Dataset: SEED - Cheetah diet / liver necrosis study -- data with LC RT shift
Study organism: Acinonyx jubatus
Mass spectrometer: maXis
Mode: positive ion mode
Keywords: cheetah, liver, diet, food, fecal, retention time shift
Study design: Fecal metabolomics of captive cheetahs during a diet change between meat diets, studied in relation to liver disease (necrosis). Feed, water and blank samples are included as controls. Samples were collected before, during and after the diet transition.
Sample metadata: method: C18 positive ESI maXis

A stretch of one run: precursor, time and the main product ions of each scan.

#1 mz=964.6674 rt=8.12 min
491.3151   56; 492.3157   40; 493.3281   100; 494.3308   32; 495.3322   6

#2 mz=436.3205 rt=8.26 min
109.1007   3; 119.0872   4; 121.1042   3; 133.1045   3; 135.1182   4; 148.0766   15; 159.1155   3; 173.1316   3; 215.1814   4; 229.1955   3; 241.1951   12; 255.2101   3; 257.1938   3; 436.3203   100

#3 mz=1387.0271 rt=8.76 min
477.3341   100; 478.3375   26; 479.3411   6; 495.3452   18; 496.3452   6; 931.6749   7; 932.6878   3

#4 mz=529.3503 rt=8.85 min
148.0858   11; 149.0949   8; 177.0903   5; 184.8882   4; 191.1043   100; 192.1071   13; 207.1033   3; 361.2330   8

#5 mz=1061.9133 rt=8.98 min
477.3386   9; 478.3334   5; 479.3297   5; 1061.9104   100

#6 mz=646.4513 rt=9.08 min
121.0131   6; 137.0098   13; 153.0025   8; 171.0133   9; 172.0158   6; 391.3036   11; 479.3542   5; 492.3217   4; 493.3306   58; 494.3305   19; 495.3407   11; 643.4291   6; 643.5881   10; 646.4497   100

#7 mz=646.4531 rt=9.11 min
121.0123   25; 137.0082   44; 153.0041   24; 391.3024   27; 392.3048   16; 491.3188   20; 492.3151   17; 493.3235   57; 494.3414   11; 495.3425   20; 643.4360   15; 643.5872   18; 644.5839   16; 646.4505   100

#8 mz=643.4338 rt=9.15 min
491.3136   100; 492.3164   34; 493.3276   30; 494.3333   6; 643.4316   7

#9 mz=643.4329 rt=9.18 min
137.0070   3; 171.0137   4; 391.3072   3; 491.3133   100; 492.3169   35; 493.3299   28; 494.3325   6; 643.4333   10

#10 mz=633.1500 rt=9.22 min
224.0616   1; 225.0595   3; 267.0048   1; 269.0032   2; 299.0634   1; 355.0666   2; 356.0721   3; 357.0659   5; 371.0987   2; 633.1498   100

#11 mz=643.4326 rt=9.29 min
491.3131   100; 492.3169   34; 493.3253   14; 494.3314   3; 643.4310   8

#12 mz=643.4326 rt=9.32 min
491.3131   100; 492.3159   36; 493.3240   11; 643.4334   11
